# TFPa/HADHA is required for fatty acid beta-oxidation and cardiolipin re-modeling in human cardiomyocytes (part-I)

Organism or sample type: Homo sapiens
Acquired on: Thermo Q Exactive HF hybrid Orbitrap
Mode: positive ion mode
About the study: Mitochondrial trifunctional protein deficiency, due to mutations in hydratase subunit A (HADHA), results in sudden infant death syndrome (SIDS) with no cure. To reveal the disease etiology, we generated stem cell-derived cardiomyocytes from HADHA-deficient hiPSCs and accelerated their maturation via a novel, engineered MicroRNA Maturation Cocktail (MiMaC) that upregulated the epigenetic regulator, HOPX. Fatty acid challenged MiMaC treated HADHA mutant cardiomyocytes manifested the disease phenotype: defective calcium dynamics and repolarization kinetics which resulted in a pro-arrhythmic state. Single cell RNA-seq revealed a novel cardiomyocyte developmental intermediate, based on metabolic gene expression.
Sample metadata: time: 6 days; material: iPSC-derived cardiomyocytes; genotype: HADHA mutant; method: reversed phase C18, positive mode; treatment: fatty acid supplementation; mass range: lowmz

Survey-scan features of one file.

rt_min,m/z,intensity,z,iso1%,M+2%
6.09,864.648,1.3e6,1,51,16
6.09,815.543,3.1e5,-,-,-
6.09,214.148,1.9e5,-,-,-
6.09,158.096,1.7e5,-,-,-
6.10,800.644,1.8e6,-,-,-
6.10,786.601,6.4e5,-,-,-
6.10,716.559,5.9e5,1,36,-
6.10,857.674,2.3e5,-,-,-
6.10,217.967,2.1e5,-,-,-
6.10,667.643,2.0e5,-,-,-
6.10,760.622,1.9e5,-,-,-
6.10,818.640,1.8e5,-,-,-
6.11,1073.308,1.6e5,-,-,-
6.12,814.541,5.3e5,-,-,-
6.12,666.640,3.6e5,-,-,-
6.12,801.646,3.2e5,-,-,-
6.12,750.558,2.6e5,-,-,-
6.12,617.514,1.6e5,-,-,-
6.12,196.159,1.5e5,-,-,-
6.12,142.996,1.5e5,-,-,-
6.13,639.496,1.6e6,1,45,11
6.13,836.614,1.5e6,1,62,-
6.13,761.652,7.9e5,1,47,-
6.13,820.620,7.5e5,1,67,-
6.13,837.684,3.1e5,1,50,-
6.13,313.274,2.0e5,-,-,-
6.13,464.373,1.9e5,-,-,-
6.14,742.536,1.8e6,1,45,11
6.14,776.616,6.7e5,1,45,-
6.14,589.480,4.3e5,1,47,-
6.14,779.577,2.7e5,-,-,-
6.15,156.113,1.4e6,-,-,-
6.15,413.266,1.0e6,-,-,-
6.15,764.518,4.9e5,1,47,-
6.15,696.650,4.2e5,1,50,-
6.15,846.634,3.9e5,1,40,-
6.15,435.322,2.1e5,-,-,-
6.15,524.541,1.6e5,-,-,-
6.15,480.396,1.5e5,-,-,-
6.15,214.080,7.4e5,-,-,-
6.15,302.144,6.5e5,-,-,-
6.15,317.115,2.5e5,-,-,-
6.15,688.587,2.3e5,-,-,-
6.15,639.640,1.5e5,-,-,-
6.16,665.512,1.4e6,1,55,11
6.16,1154.075,1.3e6,1,66,31
6.16,610.588,1.3e6,1,37,-
6.16,653.656,1.3e6,1,49,11
6.16,778.571,7.8e5,-,-,-
6.16,667.671,6.5e5,1,47,-
6.16,890.663,4.5e5,-,-,-
6.16,778.617,4.4e5,-,-,-
6.16,124.087,4.3e5,-,-,-
6.16,604.506,3.2e5,1,40,-
6.16,323.196,3.2e5,-,-,-
6.16,624.604,2.5e5,-,-,-
6.16,800.556,2.4e5,-,-,-
6.16,625.601,1.9e5,-,-,-
6.16,247.166,1.8e5,-,-,-
6.16,141.635,1.7e5,-,-,-
6.16,122.096,1.5e5,-,-,-
6.17,787.668,4.0e5,-,-,-
6.17,214.105,3.0e5,-,-,-
6.17,681.485,2.3e5,-,-,-
6.17,130.164,2.0e5,-,-,-
6.18,210.084,1.9e5,-,-,-
6.18,735.573,1.5e5,-,-,-
6.18,756.634,2.7e5,1,52,-
6.18,891.666,1.9e5,-,-,-
6.18,779.620,1.8e5,-,-,-
6.19,214.101,7.9e5,-,-,-
6.20,419.316,2.1e5,-,-,-
6.20,515.413,1.5e5,-,-,-
6.20,847.690,1.5e5,-,-,-
6.21,584.525,6.8e5,1,42,-
6.21,716.559,5.9e5,1,46,-
6.21,532.439,4.6e5,1,45,-
6.21,802.632,4.5e5,1,61,-
6.21,186.890,2.8e5,-,-,-
6.21,810.637,2.4e5,-,-,-
6.21,550.556,1.7e6,1,40,-
6.21,784.585,8.7e5,1,54,-
6.21,686.572,7.2e5,1,44,-
6.21,605.550,6.4e5,1,44,-
6.21,186.639,6.2e5,-,-,-
6.21,663.454,4.6e5,-,-,-
6.21,188.640,4.3e5,-,-,-
6.21,186.644,4.0e5,-,-,-
6.21,393.290,3.8e5,-,-,-
6.21,680.481,2.7e5,-,-,-
6.21,188.645,2.6e5,-,-,-
6.21,313.274,2.4e5,-,-,-
6.21,637.661,2.1e5,-,-,-
6.21,188.891,2.0e5,-,-,-
6.21,196.159,1.8e5,-,-,-
6.23,773.654,1.3e6,1,51,18
6.24,214.080,9.7e5,-,-,-
6.24,279.141,3.0e5,-,-,-
6.25,805.679,5.3e5,1,53,-
6.25,790.530,5.3e5,1,47,-
6.25,853.677,6.5e5,1,47,19
6.25,794.566,4.1e5,1,46,-
6.25,768.588,3.2e5,1,52,-
6.25,821.651,2.8e5,-,-,-
6.25,575.503,2.7e5,1,47,-
6.25,694.635,2.0e5,-,-,-
6.25,863.633,1.5e5,-,-,-
6.26,415.212,1.6e5,-,-,-
6.27,638.574,3.2e5,1,48,-
6.27,631.470,2.9e5,1,51,-
6.27,836.614,2.5e5,-,-,-
6.27,130.164,2.1e5,-,-,-
6.27,680.619,2.1e5,1,52,-
6.27,822.600,1.9e5,1,84,-
6.27,213.230,1.8e5,-,-,-
6.27,799.542,1.7e5,-,-,-
6.27,214.954,1.6e5,-,-,-
6.28,236.168,9.9e5,1,12,-
6.28,592.566,5.3e5,1,38,-
6.28,820.619,3.4e5,-,-,-
6.28,371.240,3.4e5,1,15,-
6.28,614.548,2.1e5,1,55,-
6.28,846.634,1.8e5,1,30,-
6.28,830.649,1.5e5,1,56,-
6.28,337.274,1.5e5,-,-,-
6.28,764.574,1.5e5,-,-,-
6.28,214.102,8.2e5,-,-,-
6.28,132.138,6.2e5,-,-,-
6.29,214.105,4.1e5,-,-,-
6.29,198.177,2.7e5,-,-,-
6.30,216.923,1.6e5,-,-,-
6.31,641.512,1.9e6,1,46,11
6.31,436.342,8.9e5,-,-,-
6.31,794.604,7.4e5,1,60,-
6.31,757.592,6.3e5,1,23,-
6.31,867.666,3.8e5,1,24,-
6.31,750.559,3.2e5,1,51,-
6.31,435.322,2.8e5,-,-,-
6.31,211.193,2.8e5,-,-,-
6.31,664.589,2.5e5,1,47,-
6.31,779.575,2.0e5,-,-,-
6.31,657.485,1.9e5,1,57,-
6.31,663.567,1.8e5,-,-,-
6.31,153.139,1.8e5,-,-,-
6.31,579.293,1.5e5,-,-,-
6.31,816.548,1.5e5,-,-,-
6.31,706.635,1.5e5,-,-,-
6.31,464.373,2.7e5,1,39,-
6.31,450.358,1.7e5,-,-,-
6.31,800.553,1.6e5,-,-,-
6.31,196.159,1.6e5,-,-,-
6.31,304.212,1.5e5,-,-,-
6.32,325.220,4.6e5,1,11,-
6.32,194.117,3.8e5,-,-,-
6.33,323.197,3.7e5,1,30,-
6.33,225.209,2.5e5,-,-,-
6.33,279.145,2.3e5,-,-,-
6.33,720.650,1.6e5,-,-,-
6.34,437.346,2.4e5,-,-,-
6.34,130.165,2.1e5,-,-,-
6.35,770.603,1.5e6,1,49,-
6.35,796.583,5.0e5,1,51,-
6.35,824.554,4.6e5,1,54,15
6.35,799.673,1.5e5,-,-,-
6.36,493.408,2.7e5,-,-,-
6.36,802.572,1.6e6,1,53,19
6.36,862.630,1.2e6,1,59,16
6.36,1156.768,6.7e5,1,72,30
6.36,1134.787,3.3e5,1,70,-
6.36,152.047,2.9e5,-,-,-
6.37,866.663,5.9e5,-,-,-
6.38,640.663,1.6e5,-,-,-
6.39,310.312,2.4e5,-,-,-
6.40,1130.126,1.2e6,1,61,31
6.40,141.389,8.9e5,-,-,-
6.40,141.392,5.6e5,-,-,-
6.40,603.522,3.5e5,1,50,-
6.40,680.702,3.4e5,-,-,-
6.40,149.020,3.4e5,-,-,-
6.40,1130.752,2.4e5,-,-,-
6.40,282.280,2.4e5,-,-,-
6.40,141.643,2.3e5,-,-,-
6.40,163.169,1.8e5,-,-,-
6.41,141.640,3.4e5,-,-,-
6.41,163.165,2.4e5,-,-,-
6.41,517.473,1.6e5,2,34,-
6.42,609.604,1.6e6,-,-,-
6.42,638.656,1.5e6,1,50,-
6.42,1152.108,8.2e5,1,90,51
6.42,624.642,7.8e5,1,43,-
6.42,798.539,7.4e5,1,51,-
6.42,623.620,4.5e5,1,35,-
6.42,796.620,3.1e5,1,68,-
6.42,641.511,6.7e5,-,-,-
6.42,768.590,2.7e5,1,65,-
6.42,694.718,1.8e5,-,-,-
6.42,210.084,1.6e5,-,-,-
6.42,429.240,1.5e5,-,-,-
6.43,135.084,5.3e5,1,9,-
6.44,214.101,6.9e5,-,-,-
